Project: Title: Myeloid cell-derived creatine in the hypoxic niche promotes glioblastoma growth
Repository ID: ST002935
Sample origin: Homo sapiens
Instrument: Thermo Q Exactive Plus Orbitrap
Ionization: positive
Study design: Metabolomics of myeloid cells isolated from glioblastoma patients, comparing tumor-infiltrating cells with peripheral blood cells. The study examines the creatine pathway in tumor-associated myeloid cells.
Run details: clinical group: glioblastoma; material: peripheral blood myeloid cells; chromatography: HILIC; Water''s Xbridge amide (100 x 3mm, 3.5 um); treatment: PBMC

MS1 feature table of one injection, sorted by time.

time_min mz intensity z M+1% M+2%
5.98 83.0603 1.3e7 1 5 -
5.98 136.9402 1.7e6 1 3 15
5.98 112.8957 4.4e5 - - -
6.08 118.0862 6.7e5 - - -
6.11 146.1651 3.8e6 - - -
6.11 114.0662 1.5e6 - - -
6.11 90.0549 1.4e6 - - -
6.15 136.0618 6.9e5 - - -
6.21 116.0706 1.1e6 - - -
6.31 178.1338 4.7e5 - - -
6.35 146.1651 4.7e6 1 8 -
6.41 79.9897 4.2e6 - - -
6.41 105.0423 2.5e6 - - -
6.41 136.9402 1.6e6 - - -
6.41 84.0637 5.6e5 - - -
6.44 114.0662 1.9e6 1 5 -
6.44 132.1019 1.9e6 - - -
6.44 118.0862 7.0e5 - - -
6.48 81.0447 4.4e6 - - -
6.48 90.0549 1.4e6 - - -
6.48 116.0706 1.2e6 - - -
6.51 172.1192 9.0e5 1 6 -
6.51 84.0637 5.2e5 - - -
6.54 81.0447 3.9e6 - - -
6.54 79.9897 3.7e6 - - -
6.54 245.2335 2.0e6 1 11 -
6.54 241.0495 8.3e5 - - -
6.54 146.1175 8.3e5 1 9 -
6.58 117.1134 8.1e5 1 5 -
6.58 112.8957 5.3e5 - - -
6.61 153.0901 1.3e6 1 4 32
6.61 136.0618 7.3e5 - - -
6.61 122.0811 4.4e5 1 5 4
6.67 64.0160 1.2e6 - - -
6.80 64.0159 7.9e5 - - -
6.94 114.0661 9.0e5 - - -
7.07 713.0655 8.9e6 1 8 76
7.07 711.0685 7.4e6 1 9 -
7.07 717.0595 4.0e6 1 7 40
7.07 709.0716 3.8e6 1 8 -
7.07 631.8024 1.8e6 1 10 -
7.07 707.0746 8.6e5 1 8 -
7.07 716.0599 5.1e5 - - -
7.07 721.0538 5.0e5 - - -
7.07 554.0565 4.7e5 1 54 31
7.07 552.0605 4.5e5 - - -
7.10 130.0498 5.7e5 1 6 -
7.20 90.0549 2.0e6 - - -
7.20 232.1542 1.3e6 1 13 -
7.23 79.9897 2.3e6 - - -
7.23 116.0705 1.7e6 - - -
7.27 83.0603 1.0e7 - - -
7.27 114.0661 1.3e6 - - -
7.33 166.0862 8.4e5 1 8 -
7.33 158.1538 4.5e5 1 10 -
7.37 64.0159 1.9e6 - - -
7.37 116.0706 1.7e6 - - -
7.40 434.3122 1.2e6 1 22 -
7.40 146.1651 6.6e5 - - -
7.40 136.9401 5.0e5 - - -
7.43 132.1019 3.6e6 1 7 -
7.47 153.0901 3.6e6 1 4 34
7.47 117.1134 2.4e6 1 4 -
7.47 90.0549 1.9e6 - - -
7.50 81.0447 3.7e6 - - -
7.50 114.0662 1.4e6 - - -
7.53 90.0549 2.0e6 - - -
7.60 116.0706 1.8e6 - - -
7.60 84.0637 4.5e5 - - -
7.63 79.9897 3.2e6 - - -
7.67 64.0159 2.1e6 - - -
7.70 104.1069 3.4e6 - - -
7.70 112.8956 5.8e5 - - -
7.77 83.0603 1.0e7 - - -
7.77 79.9897 4.1e6 - - -
7.77 305.1857 6.2e5 1 21 -
7.83 218.1386 7.7e5 1 9 -
7.83 123.0552 4.9e5 - - -
7.87 181.0283 3.5e6 - - -
7.87 241.0495 1.5e6 - - -
7.87 222.0549 1.4e6 1 10 -
7.87 136.9401 1.3e6 - - -
7.87 200.0229 7.7e5 - - -
7.87 112.8956 5.1e5 - - -
7.87 222.0049 4.7e5 - - -
7.93 139.0501 6.4e5 1 7 -
7.96 146.1651 1.2e7 1 0 -
7.96 79.9897 4.6e6 - - -
7.96 64.0159 2.8e6 - - -
7.96 105.0423 2.6e6 1 5 -
7.96 129.1385 1.0e6 1 6 -
7.96 95.0603 9.4e5 - - -
7.96 147.1684 9.2e5 - - -
7.96 158.1651 8.4e5 1 11 -
7.96 120.9662 8.0e5 - - -
7.96 81.9878 4.5e5 - - -
8.00 188.1756 6.8e5 - - -
8.03 83.0603 9.9e6 - - -
8.03 114.0662 1.3e6 - - -
8.03 112.8956 4.8e5 - - -
8.06 393.2856 8.5e5 1 21 -
8.10 118.0862 4.2e7 1 5 -
8.10 156.0420 1.6e6 1 5 7
8.10 194.1175 1.5e6 1 12 -
8.10 140.0681 9.4e5 - - -
8.13 282.1699 4.0e6 1 13 -
8.13 200.1757 3.3e6 1 10 5
8.13 136.0618 9.4e5 - - -
8.13 399.2486 5.0e5 - - -
8.16 176.1393 6.7e6 1 7 -
8.23 153.0901 1.0e6 1 5 30
8.23 117.1134 6.3e5 1 6 -
8.26 104.1069 6.2e6 1 6 -
8.26 90.0549 1.7e6 - - -
8.26 120.9662 5.9e5 1 3 -
8.33 79.9897 3.8e6 - - -
8.33 95.0603 8.6e5 - - -
8.40 116.0706 1.7e6 - - -
8.43 64.0159 2.3e6 - - -
8.43 90.0549 1.7e6 - - -
8.46 79.9897 4.2e6 - - -
8.46 90.0913 2.0e6 1 4 -
8.46 242.0788 4.5e5 1 12 -
8.50 204.1230 4.7e7 1 10 1
8.50 114.0662 1.5e6 - - -
8.53 83.0603 1.1e7 1 4 -
8.53 245.2336 9.8e6 1 13 1
8.53 163.9777 2.8e6 1 2 6
8.53 185.9597 9.1e5 - - -
8.53 123.0552 4.8e5 - - -
8.56 126.0219 4.6e7 1 0 1
8.56 167.0484 5.3e6 1 4 5
8.56 143.0485 4.2e6 1 3 5
8.56 251.0365 2.4e6 1 5 8
8.56 148.0038 1.6e6 - - -
8.56 257.2335 9.8e5 1 17 -
8.56 127.0252 9.8e5 - - -
8.56 201.9336 6.7e5 - - -
8.56 376.0510 5.1e5 - - -
8.66 118.0862 1.0e6 - - -
8.66 248.1492 9.7e5 1 10 -
8.66 434.3123 7.9e5 1 28 -
8.69 116.0706 3.3e6 1 5 1
8.69 81.0447 3.1e6 - - -
8.69 194.1175 9.2e5 - - -
8.79 81.0447 3.5e6 - - -
8.79 79.9897 3.5e6 - - -
8.79 114.0662 1.4e6 - - -
8.79 95.0603 8.7e5 - - -
8.83 83.0603 9.7e6 1 4 -
8.93 64.0159 1.8e6 - - -
8.96 79.9897 2.7e6 - - -
9.06 83.0603 9.3e6 - - -
9.06 106.0862 2.4e6 1 4 -
9.06 114.0662 1.4e6 - - -
9.06 230.0957 5.9e5 1 9 5
9.13 79.9896 2.7e6 - - -
9.16 83.0603 9.0e6 - - -
9.52 110.0270 3.6e6 1 2 4
9.56 146.1651 4.6e6 - - -
9.56 64.0159 1.5e6 - - -
9.59 79.9897 1.4e7 - - -
9.59 90.0549 2.2e6 1 4 -
9.59 114.0662 1.3e6 - - -
9.62 81.0447 3.2e6 - - -
9.62 132.0767 2.4e6 1 4 -
9.65 112.8956 1.5e6 - - -
9.68 79.9896 4.3e7 1 3 10
9.68 94.9295 6.5e6 - - -
9.68 170.0325 1.3e6 - - -
9.68 96.9277 8.9e5 - - -
9.72 136.9341 5.6e5 - - -
9.75 79.9896 4.6e7 1 2 9
9.75 200.0682 4.4e6 1 6 6
9.75 218.9431 4.4e6 1 4 -
9.75 138.9194 2.2e6 - - -
9.75 316.9199 2.1e6 1 8 23
9.75 112.8956 1.7e6 - - -
9.75 196.9612 1.2e6 1 8 15
9.75 136.9456 8.0e5 - - -
9.75 140.9363 7.4e5 - - -
9.75 414.8969 6.8e5 - - -
9.75 162.1124 6.3e5 - - -
9.75 336.8524 6.0e5 - - -
9.75 308.8494 4.5e5 - - -
9.78 136.9401 1.2e8 1 2 15
9.78 234.9170 4.9e7 1 4 23
9.78 176.8752 2.3e7 1 1 20
9.78 332.8939 1.8e7 1 6 27
9.78 430.8708 3.8e6 1 7 28
9.78 290.8834 2.4e6 1 6 31
9.78 334.8734 2.0e6 1 7 25
9.78 528.8481 1.4e6 1 11 36
9.78 372.8289 1.4e6 1 4 34
9.78 298.0451 1.1e6 - - -
9.78 274.8523 9.0e5 - - -
9.78 238.9132 7.0e5 - - -
9.78 530.8267 6.4e5 - - -
9.78 432.8501 6.3e5 - - -
9.78 123.0552 5.8e5 1 11 -
